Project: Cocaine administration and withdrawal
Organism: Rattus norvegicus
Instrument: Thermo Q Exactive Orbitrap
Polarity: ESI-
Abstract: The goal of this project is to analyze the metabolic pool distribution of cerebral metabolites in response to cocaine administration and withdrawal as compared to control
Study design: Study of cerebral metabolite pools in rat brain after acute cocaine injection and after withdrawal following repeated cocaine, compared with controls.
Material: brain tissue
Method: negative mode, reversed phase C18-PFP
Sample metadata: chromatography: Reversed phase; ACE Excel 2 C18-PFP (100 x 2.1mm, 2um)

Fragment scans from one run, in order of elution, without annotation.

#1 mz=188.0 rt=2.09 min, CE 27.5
m/z (Th) | RelativeIntensity
--- | ---
144.1 | 1.000

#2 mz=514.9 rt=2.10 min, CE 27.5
m/z (Th) | RelativeIntensity
--- | ---
164.1 | 0.050
187.9 | 1.000
236.0 | 0.113
326.1 | 0.728

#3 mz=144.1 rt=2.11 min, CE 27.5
m/z (Th) | RelativeIntensity
--- | ---
124.9 | 0.007
144.0 | 1.000

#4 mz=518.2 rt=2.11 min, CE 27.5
m/z (Th) | RelativeIntensity
--- | ---
194.1 | 1.000
323.1 | 0.251

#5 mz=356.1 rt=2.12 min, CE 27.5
m/z (Th) | RelativeIntensity
--- | ---
194.0 | 1.000

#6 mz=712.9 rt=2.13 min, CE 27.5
m/z (Th) | RelativeIntensity
--- | ---
356.1 | 1.000

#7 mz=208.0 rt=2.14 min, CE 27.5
m/z (Th) | RelativeIntensity
--- | ---
119.1 | 0.055
119.9 | 0.195
121.1 | 0.095
145.1 | 0.050
146.1 | 0.075
163.4 | 0.095
164.0 | 1.000
190.1 | 0.081

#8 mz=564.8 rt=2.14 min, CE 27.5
m/z (Th) | RelativeIntensity
--- | ---
194.1 | 0.059
356.0 | 1.000

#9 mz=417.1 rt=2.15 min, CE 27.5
m/z (Th) | RelativeIntensity
--- | ---
207.1 | 0.083
208.1 | 1.000

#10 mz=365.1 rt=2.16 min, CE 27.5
m/z (Th) | RelativeIntensity
--- | ---
203.1 | 0.192
275.0 | 1.000
305.1 | 0.087
317.1 | 0.294
347.1 | 0.048

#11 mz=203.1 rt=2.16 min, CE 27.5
m/z (Th) | RelativeIntensity
--- | ---
116.0 | 0.254
142.0 | 0.104
159.0 | 1.000
186.1 | 0.100

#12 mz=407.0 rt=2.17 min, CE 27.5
m/z (Th) | RelativeIntensity
--- | ---
203.1 | 1.000

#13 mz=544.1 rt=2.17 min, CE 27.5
m/z (Th) | RelativeIntensity
--- | ---
203.0 | 1.000

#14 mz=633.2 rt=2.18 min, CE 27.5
m/z (Th) | RelativeIntensity
--- | ---
429.2 | 1.000
430.2 | 0.307

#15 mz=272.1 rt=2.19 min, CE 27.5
m/z (Th) | RelativeIntensity
--- | ---
190.1 | 0.091
191.9 | 1.000
193.1 | 0.082
253.4 | 0.042
254.2 | 0.082

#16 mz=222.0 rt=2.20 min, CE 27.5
m/z (Th) | RelativeIntensity
--- | ---
177.9 | 1.000

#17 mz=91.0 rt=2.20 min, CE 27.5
m/z (Th) | RelativeIntensity
--- | ---
59.0 | 0.050
71.1 | 0.073
89.0 | 0.035
91.0 | 1.000

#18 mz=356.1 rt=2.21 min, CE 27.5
m/z (Th) | RelativeIntensity
--- | ---
194.1 | 1.000

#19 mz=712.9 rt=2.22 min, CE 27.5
m/z (Th) | RelativeIntensity
--- | ---
356.1 | 1.000

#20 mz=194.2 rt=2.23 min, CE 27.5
m/z (Th) | RelativeIntensity
--- | ---
121.9 | 0.055
123.0 | 1.000
124.1 | 0.065
135.0 | 0.210
194.1 | 0.399

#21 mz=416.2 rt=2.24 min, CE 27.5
m/z (Th) | RelativeIntensity
--- | ---
372.0 | 0.088
373.2 | 0.220
398.4 | 0.232
399.1 | 1.000
400.0 | 0.065

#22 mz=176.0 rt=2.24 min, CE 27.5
m/z (Th) | RelativeIntensity
--- | ---
113.1 | 0.006
115.1 | 0.012
130.9 | 0.006
132.2 | 0.008
133.2 | 0.023
147.9 | 0.087
149.1 | 0.018
157.1 | 0.017
159.1 | 0.016
174.0 | 0.005
176.0 | 1.000

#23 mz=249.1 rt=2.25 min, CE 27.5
m/z (Th) | RelativeIntensity
--- | ---
112.9 | 0.043
131.1 | 1.000
174.0 | 0.084

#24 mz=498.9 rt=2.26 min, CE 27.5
m/z (Th) | RelativeIntensity
--- | ---
249.1 | 1.000

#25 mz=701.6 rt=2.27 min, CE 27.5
m/z (Th) | RelativeIntensity
--- | ---
568.0 | 0.068
568.8 | 0.045
590.1 | 0.662
590.9 | 0.089
670.6 | 0.292
671.5 | 0.075
677.6 | 0.127
683.6 | 0.277
684.4 | 0.057
692.5 | 1.000

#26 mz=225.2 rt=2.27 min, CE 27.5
m/z (Th) | RelativeIntensity
--- | ---
81.0 | 0.207
83.0 | 1.000
124.9 | 0.129
143.1 | 0.332
207.1 | 0.692
208.0 | 0.042
209.2 | 0.048

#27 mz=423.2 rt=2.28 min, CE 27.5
m/z (Th) | RelativeIntensity
--- | ---
217.1 | 1.000
218.2 | 0.089
261.2 | 0.064
379.1 | 0.329
380.2 | 0.044

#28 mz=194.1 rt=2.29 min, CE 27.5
m/z (Th) | RelativeIntensity
--- | ---
122.9 | 1.000
135.1 | 0.203
194.0 | 0.957

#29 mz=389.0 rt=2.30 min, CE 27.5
m/z (Th) | RelativeIntensity
--- | ---
194.0 | 1.000

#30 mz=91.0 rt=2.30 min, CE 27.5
m/z (Th) | RelativeIntensity
--- | ---
58.9 | 0.051
71.0 | 0.085
89.0 | 0.033
90.9 | 1.000

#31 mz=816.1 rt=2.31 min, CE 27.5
m/z (Th) | RelativeIntensity
--- | ---
775.7 | 0.084
784.5 | 0.389
785.1 | 0.632
786.0 | 0.050
788.8 | 0.133
789.7 | 0.044
793.4 | 0.185
794.2 | 0.146
797.7 | 0.745
798.6 | 0.237
806.5 | 1.000
807.5 | 0.049

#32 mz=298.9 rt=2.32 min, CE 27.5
m/z (Th) | RelativeIntensity
--- | ---
162.0 | 1.000
254.0 | 0.052
255.1 | 0.055
280.1 | 0.197
280.9 | 0.061
282.0 | 0.061

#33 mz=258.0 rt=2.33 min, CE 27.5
m/z (Th) | RelativeIntensity
--- | ---
73.9 | 0.081
126.1 | 0.043
145.1 | 0.100
170.1 | 0.058
178.1 | 0.099
199.0 | 1.000
240.1 | 0.255
241.1 | 0.059

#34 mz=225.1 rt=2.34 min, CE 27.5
m/z (Th) | RelativeIntensity
--- | ---
80.9 | 0.157
82.9 | 1.000
125.0 | 0.069
143.2 | 0.221
180.1 | 0.049
192.1 | 0.061
207.0 | 0.604
208.2 | 0.084
209.1 | 0.139

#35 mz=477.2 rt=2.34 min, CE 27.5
m/z (Th) | RelativeIntensity
--- | ---
377.2 | 1.000
378.1 | 0.153

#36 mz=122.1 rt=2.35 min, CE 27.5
m/z (Th) | RelativeIntensity
--- | ---
77.1 | 0.009
77.9 | 0.125
121.9 | 1.000

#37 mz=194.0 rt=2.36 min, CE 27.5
m/z (Th) | RelativeIntensity
--- | ---
123.0 | 1.000
134.9 | 0.206
194.0 | 0.445

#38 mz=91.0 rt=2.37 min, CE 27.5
m/z (Th) | RelativeIntensity
--- | ---
58.9 | 0.061
71.0 | 0.058
88.9 | 0.018
90.9 | 1.000

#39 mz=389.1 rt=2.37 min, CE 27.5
m/z (Th) | RelativeIntensity
--- | ---
233.2 | 0.266
234.0 | 0.047
245.1 | 0.056
248.1 | 0.045
263.2 | 0.240
265.1 | 0.074
277.1 | 0.149
289.1 | 0.094
307.1 | 0.741
308.3 | 0.161
309.1 | 1.000
310.2 | 0.151
374.1 | 0.052

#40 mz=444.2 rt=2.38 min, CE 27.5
m/z (Th) | RelativeIntensity
--- | ---
191.9 | 0.207
207.1 | 0.082
283.1 | 0.049
383.1 | 0.318
400.1 | 1.000
401.2 | 0.044
427.1 | 0.565

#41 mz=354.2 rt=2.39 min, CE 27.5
m/z (Th) | RelativeIntensity
--- | ---
192.0 | 1.000

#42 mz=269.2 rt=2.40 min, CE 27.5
m/z (Th) | RelativeIntensity
--- | ---
131.1 | 0.459
181.0 | 0.070
194.1 | 0.146
207.1 | 0.081
225.0 | 0.415
251.0 | 1.000
252.1 | 0.081
255.1 | 0.186

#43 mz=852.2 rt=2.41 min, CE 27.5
m/z (Th) | RelativeIntensity
--- | ---
272.1 | 0.205
499.1 | 0.882
500.2 | 0.099
579.1 | 0.180
740.9 | 0.090
741.6 | 0.096
750.1 | 0.106
811.6 | 0.064
820.2 | 0.700
821.2 | 0.305
829.1 | 0.296
833.1 | 0.484
834.2 | 0.299
842.1 | 1.000

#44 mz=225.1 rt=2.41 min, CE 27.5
m/z (Th) | RelativeIntensity
--- | ---
81.0 | 0.086
82.9 | 0.413
143.0 | 0.086
181.1 | 0.041
192.0 | 1.000
193.0 | 0.157
207.1 | 0.246

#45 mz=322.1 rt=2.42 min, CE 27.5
m/z (Th) | RelativeIntensity
--- | ---
160.0 | 1.000
161.0 | 0.089

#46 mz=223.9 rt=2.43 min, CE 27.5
m/z (Th) | RelativeIntensity
--- | ---
192.0 | 1.000

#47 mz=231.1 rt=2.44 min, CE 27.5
m/z (Th) | RelativeIntensity
--- | ---
74.0 | 0.810
156.0 | 1.000
187.1 | 0.053

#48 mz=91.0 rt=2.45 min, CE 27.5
m/z (Th) | RelativeIntensity
--- | ---
59.1 | 0.062
71.0 | 0.069
89.0 | 0.052
90.9 | 1.000

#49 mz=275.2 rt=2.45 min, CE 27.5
m/z (Th) | RelativeIntensity
--- | ---
108.9 | 0.096
127.1 | 1.000
147.0 | 0.106
230.0 | 0.066
231.0 | 0.163

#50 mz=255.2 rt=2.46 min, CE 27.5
m/z (Th) | RelativeIntensity
--- | ---
98.2 | 0.185
194.1 | 0.152
210.2 | 0.136
211.0 | 0.444
213.0 | 0.317
222.1 | 0.335
225.9 | 0.183
227.1 | 0.143
233.9 | 0.159
235.9 | 0.150
237.0 | 0.765
237.9 | 0.320
241.1 | 0.215
255.2 | 1.000

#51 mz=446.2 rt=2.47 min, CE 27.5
m/z (Th) | RelativeIntensity
--- | ---
334.2 | 0.079
364.2 | 0.165
365.5 | 0.106
366.1 | 1.000
367.2 | 0.211

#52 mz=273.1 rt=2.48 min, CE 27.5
m/z (Th) | RelativeIntensity
--- | ---
229.0 | 1.000

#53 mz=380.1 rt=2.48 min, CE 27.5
m/z (Th) | RelativeIntensity
--- | ---
363.1 | 1.000
364.2 | 0.096

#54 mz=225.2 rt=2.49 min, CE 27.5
m/z (Th) | RelativeIntensity
--- | ---
80.9 | 0.148
83.0 | 1.000
125.0 | 0.078
143.0 | 0.210
192.0 | 0.160
207.1 | 0.494
208.9 | 0.088

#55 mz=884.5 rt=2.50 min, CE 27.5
m/z (Th) | RelativeIntensity
--- | ---
755.7 | 0.040
764.6 | 0.324
765.5 | 0.057
773.6 | 1.000
774.5 | 0.126
865.6 | 0.055

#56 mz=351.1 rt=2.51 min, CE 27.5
m/z (Th) | RelativeIntensity
--- | ---
263.0 | 0.206
289.1 | 0.133
307.1 | 1.000
308.1 | 0.141
333.0 | 0.171

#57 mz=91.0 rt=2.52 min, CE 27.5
m/z (Th) | RelativeIntensity
--- | ---
59.0 | 0.070
70.9 | 0.093
88.9 | 0.054
91.0 | 1.000

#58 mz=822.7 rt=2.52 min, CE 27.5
m/z (Th) | RelativeIntensity
--- | ---
446.3 | 0.040
748.1 | 0.045
782.4 | 0.082
783.2 | 0.074
791.7 | 1.000
792.5 | 0.197
795.3 | 0.075
796.1 | 0.079
798.6 | 0.044
800.8 | 0.283
801.6 | 0.064
804.4 | 0.503
805.1 | 0.582
813.6 | 0.569

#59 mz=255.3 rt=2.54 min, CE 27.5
m/z (Th) | RelativeIntensity
--- | ---
192.0 | 0.100
210.6 | 0.098
211.2 | 0.130
211.9 | 0.109
213.0 | 0.071
218.1 | 0.089
221.1 | 0.128
225.0 | 0.110
227.0 | 0.093
228.1 | 0.461
236.0 | 1.000
236.9 | 0.392
238.1 | 0.461
255.3 | 0.384

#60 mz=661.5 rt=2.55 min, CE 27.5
m/z (Th) | RelativeIntensity
--- | ---
566.7 | 0.070
582.0 | 0.068
588.6 | 0.068
624.7 | 0.056
630.3 | 0.108
631.0 | 0.109
639.6 | 1.000
640.4 | 0.179
643.2 | 0.047
647.1 | 0.073
